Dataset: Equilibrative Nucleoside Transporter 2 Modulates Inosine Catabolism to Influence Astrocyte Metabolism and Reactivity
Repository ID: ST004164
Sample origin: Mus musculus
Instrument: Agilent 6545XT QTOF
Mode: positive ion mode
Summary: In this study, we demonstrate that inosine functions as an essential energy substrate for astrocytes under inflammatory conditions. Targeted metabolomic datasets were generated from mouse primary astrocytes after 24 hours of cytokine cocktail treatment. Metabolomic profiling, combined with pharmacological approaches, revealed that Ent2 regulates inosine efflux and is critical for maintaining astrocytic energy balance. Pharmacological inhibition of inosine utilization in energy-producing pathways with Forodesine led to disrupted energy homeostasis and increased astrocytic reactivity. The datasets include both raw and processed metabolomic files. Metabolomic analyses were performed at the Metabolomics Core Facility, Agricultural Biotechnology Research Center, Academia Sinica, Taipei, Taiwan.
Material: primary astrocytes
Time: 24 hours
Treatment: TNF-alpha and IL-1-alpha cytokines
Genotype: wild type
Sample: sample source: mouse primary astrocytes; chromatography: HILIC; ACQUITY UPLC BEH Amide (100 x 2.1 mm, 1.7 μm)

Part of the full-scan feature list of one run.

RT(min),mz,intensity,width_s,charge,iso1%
1.90,501.053,8.5e2,4,-,-
1.90,448.050,8.0e2,4,-,-
1.90,183.022,7.1e2,3,-,-
1.90,389.055,3.8e2,5,-,-
1.91,446.053,1.4e3,4,-,-
1.91,444.056,1.1e3,5,-,-
1.91,391.053,1.0e3,8,-,-
1.91,715.062,8.9e2,4,-,-
1.91,499.056,8.9e2,4,-,-
1.91,497.059,6.7e2,4,-,-
1.91,709.071,4.8e2,4,-,-
1.91,442.059,4.4e2,4,-,-
1.91,450.046,3.0e2,3,-,-
1.92,393.050,9.3e2,6,-,-
1.92,395.046,4.4e2,7,-,-
1.92,503.051,2.8e2,2,-,-
1.93,717.059,4.6e2,3,-,-
1.93,552.058,4.5e2,9,-,-
1.94,1196.082,4.8e2,12,-,-
1.95,1194.085,6.4e2,12,-,-
1.97,553.056,3.8e2,9,-,-
1.97,1198.078,3.8e2,10,-,-
1.98,1192.089,5.5e2,11,-,-
1.98,1190.091,3.4e2,9,-,-
1.98,69.114,3.1e2,6,-,-
1.99,71.037,1.1e3,14,-,-
2.04,339.048,2.7e2,4,-,-
2.04,90.061,1.1e3,12,-,-
2.05,126.037,6.7e2,13,-,-
2.05,73.034,4.9e2,13,-,-
2.06,143.063,1.0e3,11,-,-
2.06,234.041,6.0e2,14,-,-
2.06,249.070,4.0e2,13,-,-
2.06,247.073,3.3e2,6,-,-
2.07,336.052,1.1e3,14,-,-
2.07,124.041,9.9e2,14,-,-
2.07,342.044,7.7e2,14,-,-
2.07,194.070,7.3e2,12,-,-
2.08,230.046,1.5e3,13,-,-
2.08,107.087,9.5e2,18,-,-
2.08,196.067,6.2e2,13,-,-
2.09,289.040,6.7e2,11,-,-
2.09,235.002,6.0e2,6,-,-
2.09,197.002,5.0e2,5,-,-
2.09,197.973,4.7e2,5,-,-
2.09,106.066,3.5e2,15,-,-
2.09,95.024,3.0e2,2,-,-
2.10,83.911,1.3e3,47,-,-
2.10,343.005,9.4e2,5,-,-
2.10,345.002,7.8e2,4,-,-
2.10,85.910,5.3e2,49,-,-
2.10,285.102,4.5e2,2,-,-
2.10,346.999,4.3e2,2,-,-
2.10,246.170,3.8e2,3,-,-
2.10,81.913,3.5e2,8,-,-
2.11,399.347,1.0e3,41,-,-
2.11,290.002,8.5e2,4,-,-
2.11,110.045,8.0e2,5,-,-
2.11,288.005,6.3e2,5,-,-
2.11,93.019,5.8e2,4,-,-
2.11,83.085,5.2e2,23,-,-
2.11,185.993,5.0e2,4,-,-
2.11,199.969,4.9e2,4,-,-
2.11,119.035,4.9e2,4,-,-
2.11,360.977,3.0e2,2,-,-
2.11,57.043,2.9e2,8,-,-
2.11,149.096,2.8e2,4,-,-
2.12,80.948,1.1e3,13,-,-
2.12,95.086,9.5e2,44,-,-
2.12,314.092,8.9e2,6,-,-
2.12,78.985,7.5e2,4,-,-
2.12,111.044,7.1e2,13,-,-
2.12,291.999,6.8e2,5,-,-
2.12,188.951,6.1e2,4,-,-
2.12,341.008,5.7e2,3,-,-
2.12,236.998,5.4e2,4,-,-
2.12,202.927,4.8e2,5,-,-
2.12,347.960,4.1e2,4,-,-
2.12,199.982,3.7e2,2,-,-
2.12,349.957,2.7e2,2,-,-
2.13,112.895,8.4e2,14,-,-
2.13,127.074,8.3e2,35,-,-
2.13,427.377,8.2e2,39,-,-
2.13,186.954,6.5e2,5,-,-
2.13,109.065,6.2e2,6,-,-
2.13,204.926,4.8e2,5,-,-
2.13,125.096,4.1e2,7,-,-
2.13,313.096,3.6e2,3,-,-
2.13,126.020,3.5e2,4,-,-
2.13,114.893,3.5e2,12,-,-
2.13,226.180,3.1e2,3,-,-
2.14,98.920,3.5e2,10,-,-
2.14,318.939,3.5e2,5,-,-
2.14,376.258,3.1e2,6,-,-
2.14,81.070,1.1e3,44,-,-
2.14,123.117,6.3e2,43,-,-
2.14,226.107,4.3e2,19,-,-
2.14,121.064,4.3e2,12,-,-
2.14,165.054,3.8e2,3,-,-
2.14,216.032,3.8e2,9,-,-
2.15,85.065,5.2e2,44,-,-
2.15,400.350,3.0e2,8,-,-
2.16,137.070,7.0e2,9,-,-
2.17,102.055,1.3e3,7,-,-
2.17,171.059,6.7e2,5,-,-
2.17,165.091,2.9e2,3,-,-
2.18,144.011,5.5e2,8,-,-
2.18,80.050,5.2e2,12,-,-
2.18,288.289,4.9e2,45,-,-
2.18,57.034,4.3e2,6,-,-
2.18,74.060,4.0e2,7,-,-
2.18,83.050,3.8e2,4,-,-
2.19,70.065,1.5e3,9,-,-
2.19,183.077,1.2e3,5,-,-
2.19,73.011,1.2e3,5,-,-
2.19,85.028,8.5e2,10,-,-
2.19,156.048,5.6e2,15,-,-
2.19,96.045,5.3e2,8,-,-
2.19,139.032,3.2e2,3,-,-
2.19,170.044,1.3e3,5,-,-
2.19,86.990,1.1e3,5,-,-
2.19,157.043,8.4e2,5,-,-
2.19,179.079,6.3e2,4,-,-
2.19,199.090,4.9e2,7,-,-
2.19,154.034,4.7e2,6,-,-
2.19,112.076,4.6e2,8,-,-
2.19,167.089,4.6e2,7,-,-
2.19,190.016,4.2e2,5,-,-
2.19,112.022,3.5e2,3,-,-
2.20,79.054,1.0e3,10,-,-
2.20,239.186,7.7e2,8,-,-
2.20,239.046,7.4e2,5,-,-
2.20,149.059,4.0e2,4,-,-
2.20,135.081,2.9e2,9,-,-
2.21,107.049,1.3e3,7,-,-
2.21,131.049,1.0e3,6,-,-
2.21,93.070,8.8e2,19,-,-
2.21,110.035,7.1e2,10,-,-
2.21,89.042,6.3e2,8,-,-
2.21,90.037,5.9e2,4,-,-
2.21,210.050,4.4e2,7,-,-
2.21,155.107,3.3e2,17,-,-
2.21,141.064,2.4e2,6,-,-
2.22,243.040,5.1e2,5,-,-
2.22,82.998,4.8e2,24,-,-
2.22,88.076,4.7e2,18,-,-
2.22,337.052,3.5e2,3,-,-
2.23,96.922,8.1e2,14,-,-
2.23,202.179,7.6e2,45,-,-
2.23,114.092,3.9e2,3,-,-
2.23,105.070,3.5e2,8,-,-
2.23,109.039,3.3e2,6,-,-
2.24,132.080,1.3e3,7,-,-
2.24,297.154,5.7e2,8,-,-
2.24,303.010,5.1e2,6,-,-
2.24,276.175,4.2e2,8,-,-
2.24,199.107,3.6e2,4,-,-
2.24,372.008,4.9e2,5,-,-
2.24,169.062,2.8e2,3,-,-
2.24,249.061,2.7e2,4,-,-
2.25,135.030,1.3e3,10,-,-
2.25,130.065,7.0e2,5,-,-
2.25,421.328,6.1e2,22,-,-
2.25,124.086,5.4e2,46,-,-
2.25,144.081,5.0e2,5,-,-
2.25,227.095,4.4e2,3,-,-
2.25,111.055,3.9e2,10,-,-
2.25,130.086,3.8e2,21,-,-
2.25,392.105,3.6e2,4,-,-
2.26,168.065,1.0e3,5,-,-
2.26,205.097,8.4e2,7,-,-
2.26,240.043,6.2e2,3,-,-
2.26,156.077,5.0e2,6,-,-
2.26,235.020,4.3e2,6,-,-
2.26,447.344,4.1e2,21,-,-
2.26,196.053,3.9e2,2,-,-
2.26,165.054,3.1e2,10,-,-
2.27,146.060,1.0e3,6,-,-
2.27,117.058,3.6e2,4,-,-
2.27,209.154,3.2e2,5,-,-
2.28,242.128,8.5e2,15,-,-
2.28,111.080,8.1e2,18,-,-
2.28,253.075,6.8e2,5,-,-
2.28,118.066,4.3e2,8,-,-
2.28,108.044,3.9e2,14,-,-
2.28,195.121,3.1e2,4,-,-
2.29,449.358,4.2e2,19,-,-
2.29,250.987,3.8e2,20,-,-
2.29,257.068,3.0e2,4,-,-
2.29,225.131,6.1e2,45,-,-
2.29,253.128,4.8e2,6,-,-
2.29,89.060,4.2e2,9,-,-
2.30,326.091,6.4e2,9,-,-
2.30,88.039,3.8e2,8,-,-
2.30,400.349,3.3e2,8,-,-
2.31,174.038,1.2e3,9,-,-
2.31,291.070,7.7e2,13,-,-
2.31,155.070,4.4e2,6,-,-
2.32,355.117,9.2e2,10,-,-
2.32,153.091,5.6e2,32,-,-
